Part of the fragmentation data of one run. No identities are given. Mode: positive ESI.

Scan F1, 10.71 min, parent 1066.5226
(280.021,6%)
(322.102,5%)
(323.263,5%)
(327.307,6%)
(349.957,5%)
(372.963,5%)
(380.859,5%)
(382.124,5%)
(451.295,5%)
(542.500,7%)
(557.161,6%)
(569.157,5%)
(580.907,6%)
(585.135,4%)
(595.364,4%)
(602.037,5%)
(613.967,7%)
(614.195,11%)
(615.182,10%)
(616.053,4%)
(616.175,100%)
(616.271,10%)
(617.173,63%)
(617.292,5%)
(617.781,5%)
(618.183,17%)
(635.206,5%)
(697.366,5%)
(740.491,5%)
(770.734,5%)
(809.232,5%)
(812.475,5%)
(997.070,6%)
(1032.869,5%)
(1063.191,6%)
(1064.501,5%)

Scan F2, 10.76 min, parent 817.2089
(164.926,11%)
(182.229,12%)
(184.073,100%)
(185.074,11%)
(186.075,16%)
(209.024,12%)
(221.080,20%)
(225.040,14%)
(239.094,20%)
(240.099,11%)
(241.104,11%)
(267.998,12%)
(281.050,14%)
(285.011,27%)
(299.061,21%)
(299.089,13%)
(300.067,12%)
(300.104,11%)
(301.038,11%)
(301.066,11%)
(342.994,12%)
(355.070,93%)
(356.070,17%)
(369.272,11%)
(403.839,12%)
(429.085,12%)
(430.152,13%)
(431.079,19%)
(450.342,14%)
(471.150,13%)
(505.111,12%)
(521.182,15%)
(541.951,18%)
(813.683,15%)
(814.672,13%)
(815.701,22%)

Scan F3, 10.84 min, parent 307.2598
(84.936,11%)
(104.982,6%)
(121.014,16%)
(137.009,10%)
(141.062,8%)
(149.029,9%)
(149.131,6%)
(159.122,11%)
(174.862,8%)
(189.005,9%)
(207.189,10%)
(219.961,9%)
(220.876,9%)
(222.151,8%)
(223.118,19%)
(233.150,8%)
(238.049,6%)
(239.117,7%)
(241.994,6%)
(245.152,9%)
(245.896,9%)
(247.889,10%)
(250.119,9%)
(255.162,7%)
(259.860,8%)
(262.872,8%)
(263.166,22%)
(263.910,6%)
(265.913,7%)
(272.170,11%)
(277.035,8%)
(281.867,7%)
(289.064,7%)
(295.050,6%)
(305.035,8%)
(307.260,100%)

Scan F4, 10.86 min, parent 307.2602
(82.902,4%)
(105.069,5%)
(121.014,3%)
(129.833,5%)
(135.925,5%)
(137.009,6%)
(151.153,8%)
(159.112,4%)
(171.011,4%)
(171.040,5%)
(176.992,7%)
(191.883,5%)
(193.063,5%)
(193.102,6%)
(205.108,4%)
(206.114,4%)
(217.855,4%)
(223.121,5%)
(229.135,5%)
(232.142,5%)
(236.875,2%)
(239.108,3%)
(245.152,6%)
(254.163,6%)
(254.813,4%)
(255.025,3%)
(268.181,5%)
(272.174,5%)
(273.040,4%)
(273.171,6%)
(273.257,4%)
(275.064,4%)
(283.930,4%)
(285.124,3%)
(291.856,3%)
(307.259,100%)

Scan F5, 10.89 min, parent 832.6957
(44.992,13%)
(145.023,9%)
(164.016,6%)
(164.924,10%)
(182.960,8%)
(184.072,100%)
(185.080,12%)
(186.138,7%)
(270.151,7%)
(273.983,8%)
(282.294,8%)
(285.006,11%)
(318.300,12%)
(355.067,11%)
(383.217,10%)
(387.197,7%)
(418.995,9%)
(425.399,8%)
(491.141,10%)
(521.717,8%)
(563.018,9%)
(579.351,8%)
(586.165,6%)
(615.150,6%)
(618.176,7%)
(663.847,7%)
(670.626,9%)
(670.954,6%)
(691.656,6%)
(788.986,6%)
(794.092,6%)
(829.064,9%)
(829.721,9%)
(830.433,8%)
(830.673,7%)
(832.707,28%)

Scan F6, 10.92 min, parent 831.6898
(125.002,9%)
(129.066,7%)
(133.090,7%)
(140.070,6%)
(184.073,100%)
(185.074,7%)
(185.949,8%)
(206.057,6%)
(217.064,8%)
(253.279,7%)
(282.281,6%)
(294.091,6%)
(359.026,7%)
(360.191,5%)
(373.086,7%)
(385.220,5%)
(435.856,6%)
(445.134,8%)
(519.219,7%)
(525.274,6%)
(529.286,6%)
(553.306,7%)
(554.293,6%)
(575.339,8%)
(583.070,5%)
(622.047,6%)
(648.657,9%)
(653.613,6%)
(674.232,5%)
(690.627,8%)
(734.407,6%)
(743.453,6%)
(782.400,5%)
(791.064,6%)
(805.854,6%)
(831.683,14%)

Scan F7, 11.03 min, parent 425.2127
(113.977,13%)
(121.864,8%)
(122.099,7%)
(144.076,12%)
(149.131,9%)
(155.986,10%)
(157.946,5%)
(175.138,8%)
(182.087,8%)
(186.961,9%)
(189.084,10%)
(221.139,9%)
(239.966,6%)
(258.951,8%)
(260.194,8%)
(264.272,11%)
(285.140,6%)
(309.202,10%)
(322.031,7%)
(344.730,6%)
(347.319,5%)
(358.243,6%)
(365.952,9%)
(369.161,10%)
(379.390,9%)
(381.740,6%)
(382.311,6%)
(382.991,11%)
(383.824,7%)
(389.221,8%)
(389.822,6%)
(391.342,6%)
(399.982,9%)
(422.326,9%)
(423.315,8%)
(425.210,100%)

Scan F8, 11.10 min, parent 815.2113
(125.002,14%)
(147.067,13%)
(151.041,16%)
(159.109,16%)
(167.053,15%)
(183.229,16%)
(184.074,100%)
(186.092,12%)
(221.084,34%)
(225.043,17%)
(227.019,12%)
(232.266,14%)
(239.098,22%)
(240.095,39%)
(281.053,23%)
(285.005,15%)
(299.062,45%)
(342.015,14%)
(344.972,17%)
(355.070,68%)
(356.067,39%)
(357.063,40%)
(358.079,16%)
(359.030,24%)
(415.037,24%)
(429.083,39%)
(437.933,13%)
(503.104,36%)
(504.105,13%)
(505.108,22%)
(532.850,13%)
(580.902,14%)
(596.427,13%)
(616.175,18%)
(745.166,13%)
(813.675,28%)

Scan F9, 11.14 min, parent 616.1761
(111.145,12%)
(136.059,41%)
(155.098,12%)
(181.059,22%)
(200.959,11%)
(214.087,9%)
(225.085,9%)
(247.939,11%)
(260.906,11%)
(261.125,13%)
(277.833,11%)
(309.114,10%)
(342.979,10%)
(393.979,10%)
(413.746,11%)
(415.418,10%)
(433.767,13%)
(453.858,13%)
(481.732,10%)
(498.145,18%)
(507.262,11%)
(540.005,10%)
(552.941,9%)
(555.166,10%)
(557.162,100%)
(557.391,10%)
(558.170,24%)
(559.151,17%)
(563.957,11%)
(575.620,9%)
(583.655,12%)
(586.126,9%)
(598.378,25%)
(613.322,10%)
(614.189,13%)
(616.175,61%)

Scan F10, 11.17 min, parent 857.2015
(146.988,11%)
(163.147,9%)
(170.930,10%)
(184.074,11%)
(212.105,11%)
(222.987,11%)
(223.062,12%)
(225.037,9%)
(226.094,9%)
(283.058,9%)
(285.006,21%)
(286.009,10%)
(287.037,10%)
(299.062,10%)
(300.070,10%)
(301.057,13%)
(301.228,11%)
(355.071,19%)
(357.066,11%)
(358.066,15%)
(358.826,11%)
(361.037,10%)
(372.096,12%)
(374.099,16%)
(403.188,11%)
(498.157,11%)
(565.294,9%)
(569.479,12%)
(580.121,10%)
(610.908,10%)
(726.531,10%)
(854.588,10%)
(854.685,11%)
(855.203,100%)
(855.285,13%)
(857.205,69%)

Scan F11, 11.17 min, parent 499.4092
(105.033,14%)
(115.054,10%)
(153.105,10%)
(167.049,12%)
(173.061,13%)
(179.085,11%)
(185.061,12%)
(185.104,15%)
(197.097,12%)
(201.054,100%)
(208.085,13%)
(225.081,16%)
(233.100,12%)
(245.105,10%)
(247.070,12%)
(258.104,9%)
(268.294,37%)
(275.994,11%)
(333.050,10%)
(384.756,10%)
(385.684,13%)
(388.798,11%)
(406.820,11%)
(441.326,11%)
(451.350,12%)
(459.793,10%)
(461.133,11%)
(463.316,17%)
(464.918,11%)
(475.986,9%)
(478.813,12%)
(478.987,12%)
(481.327,16%)
(481.418,11%)
(484.332,10%)
(499.414,57%)

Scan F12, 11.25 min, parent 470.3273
(150.911,37%)
(185.044,58%)
(187.075,100%)
(213.093,46%)
(215.182,29%)
(223.109,65%)
(227.105,86%)
(247.020,57%)
(251.155,38%)
(267.172,31%)
(282.024,26%)
(283.197,37%)
(301.211,51%)
(331.213,65%)
(336.330,56%)
(345.118,33%)
(355.797,37%)
(357.855,28%)
(365.195,44%)
(385.852,47%)
(397.275,56%)
(409.189,36%)
(429.027,36%)
(434.044,36%)
(447.137,56%)
(451.360,17%)
(452.322,32%)
(454.324,35%)
(460.552,24%)
(468.319,23%)
(468.487,44%)

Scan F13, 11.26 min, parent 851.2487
(147.069,12%)
(149.043,11%)
(167.055,15%)
(207.033,10%)
(221.086,8%)
(222.087,9%)
(223.061,33%)
(224.061,9%)
(225.041,15%)
(239.090,16%)
(266.999,9%)
(281.048,25%)
(285.007,30%)
(286.009,14%)
(297.083,8%)
(299.063,19%)
(300.058,15%)
(341.017,15%)
(342.015,9%)
(355.068,100%)
(356.071,34%)
(357.065,12%)
(359.027,21%)
(360.029,11%)
(371.099,59%)
(372.103,15%)
(373.089,14%)
(374.098,8%)
(389.108,8%)
(429.088,12%)
(430.087,11%)
(445.118,42%)
(446.122,13%)
(447.112,20%)
(463.119,9%)
(851.260,7%)

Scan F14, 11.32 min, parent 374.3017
(107.084,14%)
(112.078,13%)
(123.944,10%)
(130.977,10%)
(135.079,12%)
(147.118,12%)
(165.123,7%)
(172.969,10%)
(185.012,8%)
(185.172,7%)
(186.988,5%)
(201.012,9%)
(229.033,10%)
(235.089,12%)
(239.050,13%)
(241.163,12%)
(253.077,14%)
(263.027,17%)
(264.845,5%)
(267.143,9%)
(288.038,17%)
(303.025,7%)
(313.273,10%)
(313.836,9%)
(327.140,10%)
(329.154,10%)
(332.139,12%)
(335.157,10%)
(337.154,12%)
(354.292,12%)
(355.168,8%)
(372.203,9%)
(372.303,6%)
(374.303,100%)

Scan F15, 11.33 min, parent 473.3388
(89.066,18%)
(129.093,19%)
(180.992,10%)
(181.061,13%)
(184.067,12%)
(211.203,10%)
(215.094,10%)
(221.145,13%)
(235.132,7%)
(247.927,11%)
(273.175,9%)
(275.275,10%)
(303.184,14%)
(315.141,13%)
(336.162,15%)
(339.095,14%)
(383.054,11%)
(417.381,7%)
(425.014,8%)
(429.987,6%)
(431.390,9%)
(432.071,7%)
(438.320,10%)
(454.371,6%)
(456.203,11%)
(469.783,6%)
(470.395,14%)
(471.292,8%)
(473.337,100%)

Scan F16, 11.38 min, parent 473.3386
(109.099,5%)
(110.068,8%)
(176.939,3%)
(182.122,4%)
(184.069,6%)
(188.088,7%)
(220.209,4%)
(223.118,6%)
(240.823,4%)
(242.133,3%)
(247.883,4%)
(263.052,7%)
(281.150,7%)
(286.178,5%)
(303.028,4%)
(303.187,5%)
(305.042,5%)
(311.085,4%)
(323.119,4%)
(351.174,5%)
(360.168,4%)
(382.225,5%)
(384.978,5%)
(389.052,4%)
(392.010,6%)
(411.109,8%)
(412.723,4%)
(413.257,5%)
(429.818,5%)
(435.279,6%)
(453.362,14%)
(467.407,6%)
(473.337,100%)

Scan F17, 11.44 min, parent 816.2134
(149.041,14%)
(184.074,42%)
(221.088,7%)
(225.040,9%)
(226.048,8%)
(227.030,6%)
(239.091,33%)
(266.992,6%)
(281.052,20%)
(282.056,6%)
(283.042,9%)
(285.009,15%)
(299.060,26%)
(300.058,8%)
(301.059,12%)
(301.096,6%)
(341.018,6%)
(355.068,100%)
(356.066,27%)
(357.068,7%)
(359.029,8%)
(360.029,8%)
(361.033,6%)
(362.026,6%)
(415.035,6%)
(418.984,10%)
(429.090,11%)
(503.103,9%)
(504.103,8%)
(505.105,7%)
(506.130,6%)
(578.133,7%)
(579.127,6%)
(813.668,11%)
(813.689,12%)
(814.685,6%)

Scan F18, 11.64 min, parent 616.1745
(100.934,12%)
(136.062,18%)
(136.081,12%)
(150.077,10%)
(153.048,11%)
(181.053,12%)
(239.102,11%)
(249.042,12%)
(254.930,10%)
(273.974,14%)
(278.105,9%)
(289.034,9%)
(289.074,11%)
(301.149,11%)
(313.878,10%)
(331.108,9%)
(344.217,10%)
(421.301,11%)
(451.359,13%)
(467.343,9%)
(498.139,25%)
(498.168,17%)
(516.057,9%)
(541.276,10%)
(551.951,12%)
(555.165,10%)
(556.151,10%)
(557.159,50%)
(558.160,24%)
(570.006,13%)
(598.381,10%)
(599.360,19%)
(613.460,10%)
(614.178,16%)
(614.598,9%)
(616.177,100%)

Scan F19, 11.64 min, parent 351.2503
(98.984,12%)
(113.075,10%)
(125.001,17%)
(147.082,5%)
(151.153,6%)
(166.131,6%)
(170.993,7%)
(179.130,6%)
(184.074,100%)
(185.081,24%)
(189.172,7%)
(223.225,10%)
(230.141,11%)
(230.884,8%)
(236.261,9%)
(247.229,12%)
(254.949,5%)
(256.268,11%)
(263.978,9%)
(264.268,45%)
(265.243,9%)
(265.270,18%)
(267.088,8%)
(276.900,6%)
(293.097,8%)
(295.280,10%)
(309.205,10%)
(316.868,10%)
(331.307,12%)
(332.249,10%)
(335.255,6%)
(340.829,8%)
(343.285,7%)
(343.797,12%)
(349.311,8%)
(351.252,7%)

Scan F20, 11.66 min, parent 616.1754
(120.078,9%)
(136.060,11%)
(162.908,9%)
(177.111,7%)
(181.099,9%)
(186.967,9%)
(188.069,10%)
(197.064,8%)
(218.199,9%)
(223.066,9%)
(225.088,9%)
(245.934,10%)
(249.089,9%)
(249.139,9%)
(289.944,10%)
(297.106,9%)
(307.097,11%)
(347.115,8%)
(393.291,8%)
(457.988,10%)
(461.253,9%)
(478.003,9%)
(481.113,10%)
(484.135,8%)
(484.354,8%)
(498.152,8%)
(556.303,11%)
(557.030,9%)
(557.163,66%)
(557.288,8%)
(558.177,17%)
(559.176,9%)
(564.075,8%)
(598.385,9%)
(602.584,8%)
(616.177,100%)

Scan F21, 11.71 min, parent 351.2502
(46.911,7%)
(107.049,9%)
(109.105,4%)
(121.932,10%)
(125.003,19%)
(132.952,8%)
(148.084,9%)
(168.213,14%)
(178.054,4%)
(183.175,6%)
(184.073,100%)
(184.105,11%)
(185.074,16%)
(215.083,9%)
(227.264,4%)
(230.141,6%)
(236.227,10%)
(239.237,7%)
(245.239,6%)
(256.259,8%)
(264.267,38%)
(265.273,11%)
(265.314,8%)
(266.273,10%)
(273.043,6%)
(275.258,5%)
(280.254,5%)
(305.251,8%)
(309.149,8%)
(313.285,5%)
(331.215,9%)
(331.292,5%)
(340.833,5%)
(349.271,11%)
(351.251,39%)

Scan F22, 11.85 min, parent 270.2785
(102.093,5%)
(117.108,5%)
(123.080,9%)
(148.091,7%)
(149.068,4%)
(153.961,6%)
(158.153,12%)
(177.092,6%)
(194.125,10%)
(202.792,3%)
(205.083,6%)
(211.145,6%)
(215.109,5%)
(226.253,7%)
(229.150,4%)
(229.207,6%)
(230.138,5%)
(241.159,6%)
(243.964,4%)
(248.315,6%)
(252.262,6%)
(270.279,100%)

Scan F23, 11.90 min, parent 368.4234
(119.104,11%)
(146.957,8%)
(152.041,8%)
(156.140,11%)
(193.000,9%)
(212.161,13%)
(231.026,11%)
(234.115,10%)
(240.111,14%)
(247.167,10%)
(264.260,10%)
(266.994,10%)
(275.252,5%)
(276.268,9%)
(285.011,10%)
(289.115,13%)
(304.060,7%)
(324.331,9%)
(325.235,8%)
(325.321,7%)
(342.258,7%)
(342.821,6%)
(348.301,8%)
(356.064,15%)
(364.110,9%)
(366.256,8%)
(366.313,8%)
(368.423,100%)

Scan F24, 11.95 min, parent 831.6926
(65.089,4%)
(83.101,3%)
(104.103,3%)
(125.003,4%)
(149.044,4%)
(163.004,4%)
(166.062,3%)
(183.975,3%)
(184.073,100%)
(185.076,5%)
(186.078,6%)
(195.043,4%)
(223.171,3%)
(225.045,4%)
(252.265,4%)
(256.005,4%)
(265.282,4%)
(285.004,4%)
(287.825,3%)
(299.066,4%)
(313.161,4%)
(315.052,4%)
(325.102,4%)
(339.037,4%)
(345.181,4%)
(354.221,4%)
(355.066,8%)
(368.092,4%)
(516.934,4%)
(519.260,4%)
(535.777,4%)
(579.141,4%)
(603.917,4%)
(689.645,5%)
(827.689,5%)
(831.693,38%)

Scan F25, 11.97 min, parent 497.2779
(121.104,11%)
(131.082,10%)
(136.074,11%)
(164.014,8%)
(181.083,7%)
(197.080,9%)
(201.056,13%)
(207.215,8%)
(208.938,11%)
(215.074,8%)
(252.170,8%)
(253.051,8%)
(261.272,11%)
(292.114,11%)
(295.036,7%)
(303.049,8%)
(311.166,8%)
(321.232,9%)
(328.264,11%)
(349.363,9%)
(373.816,10%)
(385.159,7%)
(394.893,11%)
(404.227,12%)
(420.224,10%)
(421.052,7%)
(435.723,7%)
(435.781,13%)
(441.234,10%)
(449.966,12%)
(455.308,8%)
(458.277,8%)
(477.297,10%)
(494.773,9%)
(495.313,7%)
(497.276,100%)

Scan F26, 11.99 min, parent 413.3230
(103.019,10%)
(155.862,12%)
(165.033,10%)
(181.040,13%)
(184.075,11%)
(205.003,10%)
(217.073,15%)
(217.096,11%)
(217.190,10%)
(264.285,9%)
(266.160,9%)
(309.135,7%)
(313.273,12%)
(322.798,9%)
(337.202,11%)
(338.247,11%)
(356.330,6%)
(366.138,9%)
(373.816,11%)
(384.296,11%)
(394.348,15%)
(399.274,8%)
(408.081,5%)
(411.118,15%)
(411.375,10%)
(413.323,100%)

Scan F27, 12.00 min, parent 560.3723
(107.088,11%)
(111.082,14%)
(148.089,11%)
(153.161,12%)
(158.203,11%)
(167.088,15%)
(169.066,13%)
(170.066,11%)
(171.079,13%)
(175.146,12%)
(185.096,12%)
(195.124,11%)
(197.059,100%)
(197.092,11%)
(198.062,19%)
(199.106,15%)
(229.030,10%)
(230.066,17%)
(232.072,16%)
(239.200,13%)
(251.117,9%)
(261.031,9%)
(265.288,10%)
(293.216,14%)
(304.234,9%)
(307.097,10%)
(355.318,12%)
(362.284,16%)
(402.283,9%)
(446.994,11%)
(459.261,9%)
(497.283,9%)
(499.276,11%)
(519.182,15%)
(519.264,13%)
(557.152,10%)

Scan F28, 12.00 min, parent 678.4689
(122.105,12%)
(123.003,9%)
(183.927,10%)
(184.073,100%)
(184.102,11%)
(186.076,16%)
(187.154,10%)
(197.058,11%)
(201.043,14%)
(215.071,12%)
(218.061,11%)
(227.070,10%)
(229.102,9%)
(238.073,12%)
(251.129,9%)
(265.265,10%)
(266.101,9%)
(292.301,10%)
(319.255,9%)
(326.239,9%)
(340.286,8%)
(378.330,9%)
(521.282,8%)
(535.515,9%)
(536.509,11%)
(537.228,12%)
(573.309,11%)
(583.367,11%)
(598.472,9%)
(603.282,9%)
(639.214,9%)
(662.664,9%)
(663.453,13%)
(666.523,8%)
(675.162,12%)
(678.473,13%)

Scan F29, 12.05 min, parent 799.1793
(109.103,18%)
(135.116,15%)
(172.131,13%)
(184.072,100%)
(185.077,15%)
(185.096,12%)
(218.919,14%)
(250.091,11%)
(252.266,23%)
(253.273,11%)
(264.224,13%)
(264.267,67%)
(265.274,21%)
(266.270,13%)
(283.086,11%)
(283.990,24%)
(300.990,11%)
(308.290,14%)
(311.987,13%)
(317.166,14%)
(349.177,11%)
(352.289,13%)
(353.282,11%)
(375.312,11%)
(392.267,12%)
(507.124,14%)
(519.133,16%)
(520.262,12%)
(524.258,11%)
(549.348,12%)
(657.491,13%)
(755.053,11%)
(782.657,21%)
(783.653,16%)
(783.757,13%)
(797.453,17%)

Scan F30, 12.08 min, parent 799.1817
(125.000,15%)
(135.854,10%)
(160.066,11%)
(179.181,10%)
(184.072,100%)
(193.940,10%)
(221.086,12%)
(251.974,11%)
(264.208,10%)
(264.267,44%)
(265.270,36%)
(266.271,12%)
(280.997,12%)
(282.276,11%)
(283.281,10%)
(290.960,12%)
(293.979,10%)
(299.062,10%)
(305.977,10%)
(326.980,13%)
(343.362,10%)
(347.248,10%)
(356.071,11%)
(356.368,10%)
(357.062,22%)
(381.332,13%)
(429.083,9%)
(522.281,12%)
(602.585,16%)
(604.575,12%)
(620.600,20%)
(662.613,9%)
(663.617,10%)
(760.092,17%)
(782.643,26%)
(783.652,14%)

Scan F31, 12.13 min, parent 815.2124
(147.065,15%)
(149.043,21%)
(167.054,12%)
(184.072,33%)
(221.083,24%)
(222.083,8%)
(225.042,11%)
(239.094,27%)
(240.095,8%)
(266.998,10%)
(281.051,24%)
(282.050,5%)
(283.041,6%)
(285.009,25%)
(286.009,5%)
(287.004,6%)
(295.104,7%)
(299.062,52%)
(300.061,15%)
(301.061,6%)
(344.976,8%)
(355.070,100%)
(356.069,45%)
(357.067,23%)
(358.065,5%)
(359.026,17%)
(360.030,5%)
(415.036,8%)
(429.089,17%)
(430.089,13%)
(431.086,5%)
(503.106,15%)
(504.107,9%)
(577.125,8%)
(578.128,6%)
(813.684,5%)

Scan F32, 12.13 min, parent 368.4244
(80.079,6%)
(102.089,6%)
(113.926,12%)
(128.985,9%)
(141.086,9%)
(147.116,9%)
(148.123,4%)
(168.053,8%)
(171.102,8%)
(191.932,10%)
(214.165,8%)
(263.991,14%)
(266.997,9%)
(276.873,6%)
(281.053,6%)
(283.756,7%)
(297.325,8%)
(313.227,7%)
(324.320,20%)
(335.288,9%)
(344.874,5%)
(349.296,11%)
(355.062,8%)
(368.425,100%)

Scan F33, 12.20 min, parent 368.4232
(109.099,9%)
(115.964,7%)
(117.067,10%)
(140.999,10%)
(145.100,18%)
(146.107,11%)
(151.016,8%)
(161.129,9%)
(172.170,10%)
(225.855,10%)
(226.190,9%)
(258.139,6%)
(267.010,10%)
(285.016,11%)
(299.059,7%)
(301.922,8%)
(309.275,7%)
(323.048,7%)
(349.333,9%)
(350.315,4%)
(351.324,7%)
(355.065,8%)
(368.424,100%)

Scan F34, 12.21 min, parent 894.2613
(149.045,24%)
(167.054,13%)
(223.061,28%)
(227.040,19%)
(239.097,14%)
(268.974,11%)
(281.052,30%)
(282.059,12%)
(285.006,29%)
(286.013,11%)
(297.083,15%)
(299.061,41%)
(300.062,13%)
(301.060,17%)
(341.017,14%)
(355.068,100%)
(356.070,57%)
(357.067,35%)
(358.073,11%)
(359.024,55%)
(360.025,40%)
(362.032,16%)
(371.100,51%)
(372.097,52%)
(373.088,29%)
(389.109,11%)
(416.036,11%)
(429.093,19%)
(430.106,22%)
(445.118,18%)
(448.122,18%)
(503.109,29%)
(518.589,11%)
(523.176,11%)
(875.244,11%)
(877.257,14%)

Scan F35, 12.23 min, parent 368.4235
(79.088,6%)
(103.054,4%)
(109.099,6%)
(123.878,7%)
(159.122,3%)
(159.142,6%)
(160.099,8%)
(169.062,7%)
(173.131,7%)
(175.004,6%)
(200.199,8%)
(213.114,7%)
(217.193,5%)
(245.220,6%)
(254.096,6%)
(256.230,13%)
(258.251,5%)
(259.188,6%)
(273.257,8%)
(299.055,5%)
(303.032,4%)
(303.336,3%)
(315.275,4%)
(321.225,5%)
(324.327,4%)
(325.328,5%)
(352.271,6%)
(355.070,11%)
(356.113,5%)
(364.751,4%)
(366.264,9%)
(366.370,6%)
(368.424,100%)

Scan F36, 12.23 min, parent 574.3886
(110.059,11%)
(157.060,13%)
(169.066,9%)
(170.128,13%)
(183.089,13%)
(197.059,100%)
(198.059,21%)
(201.165,6%)
(213.099,11%)
(213.140,7%)
(222.136,10%)
(225.088,5%)
(238.976,6%)
(249.158,8%)
(283.003,9%)
(287.020,11%)
(295.282,11%)
(297.294,12%)
(305.977,9%)
(306.192,6%)
(310.010,10%)
(325.034,11%)
(421.378,13%)
(444.045,7%)
(447.322,9%)
(448.336,7%)
(463.313,7%)
(507.442,9%)
(520.266,6%)
(553.479,9%)
(571.179,6%)
(571.407,6%)
(572.025,6%)
(572.402,10%)
(574.387,37%)

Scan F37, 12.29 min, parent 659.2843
(155.177,10%)
(163.020,13%)
(169.059,12%)
(172.079,11%)
(180.110,11%)
(183.132,9%)
(184.070,9%)
(223.005,11%)
(223.076,10%)
(227.120,12%)
(237.090,9%)
(267.117,12%)
(287.053,9%)
(314.107,9%)
(327.228,9%)
(330.280,14%)
(337.008,9%)
(341.295,13%)
(344.258,9%)
(392.172,9%)
(418.161,9%)
(435.128,9%)
(444.262,9%)
(449.326,11%)
(549.348,9%)
(600.453,10%)
(611.370,10%)
(616.180,13%)
(616.250,13%)
(617.178,10%)
(637.315,9%)
(639.312,16%)
(642.248,9%)
(656.609,12%)
(657.488,10%)
(659.283,100%)

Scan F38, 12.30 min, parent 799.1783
(97.098,11%)
(98.983,8%)
(161.054,10%)
(162.905,8%)
(184.072,100%)
(185.080,15%)
(240.086,7%)
(245.170,9%)
(252.264,14%)
(264.268,38%)
(265.272,12%)
(266.319,8%)
(282.270,9%)
(285.009,7%)
(292.274,7%)
(309.149,8%)
(355.063,10%)
(356.077,7%)
(357.066,10%)
(373.082,7%)
(378.972,8%)
(410.183,7%)
(495.242,8%)
(510.266,7%)
(563.495,7%)
(603.585,8%)
(604.592,7%)
(620.590,17%)
(621.596,7%)
(659.271,8%)
(661.612,16%)
(662.618,17%)
(673.407,9%)
(782.643,13%)
(783.648,14%)
(797.393,8%)

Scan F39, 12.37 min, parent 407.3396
(117.957,8%)
(120.082,10%)
(121.073,10%)
(148.021,7%)
(149.032,8%)
(166.084,17%)
(169.067,7%)
(184.074,23%)
(185.077,7%)
(211.021,9%)
(221.173,10%)
(224.054,8%)
(235.050,10%)
(239.136,8%)
(239.234,8%)
(248.002,8%)
(250.175,10%)
(251.174,7%)
(257.246,9%)
(260.788,12%)
(264.267,11%)
(266.165,7%)
(266.280,9%)
(285.120,7%)
(308.803,7%)
(309.093,7%)
(309.275,8%)
(333.275,9%)
(361.104,9%)
(361.312,10%)
(362.296,13%)
(368.383,20%)
(378.775,10%)
(407.340,100%)

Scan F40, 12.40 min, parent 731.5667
(105.069,10%)
(124.998,8%)
(150.135,9%)
(164.011,10%)
(166.062,9%)
(167.016,8%)
(174.977,12%)
(180.794,8%)
(181.945,10%)
(184.073,100%)
(192.980,9%)
(223.118,10%)
(226.088,9%)
(245.136,8%)
(250.192,10%)
(252.259,9%)
(273.010,10%)
(300.067,9%)
(301.070,10%)
(369.390,8%)
(431.072,8%)
(451.680,13%)
(465.189,9%)
(507.267,11%)
(549.619,8%)
(557.157,8%)
(586.519,8%)
(589.516,15%)
(590.527,12%)
(591.527,8%)
(591.576,26%)
(591.625,9%)
(592.571,18%)
(716.404,8%)
(729.455,9%)
(731.572,32%)

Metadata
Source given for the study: mixed oral bacterial isolates
Instrument: maXis
Preparation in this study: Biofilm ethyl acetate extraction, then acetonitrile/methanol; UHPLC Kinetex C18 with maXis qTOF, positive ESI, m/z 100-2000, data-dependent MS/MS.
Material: biofilm extract
Medium: SHI medium with sucrose
Study: LCMS data from oral isolates during in vitro metabolism of sugar and lactate
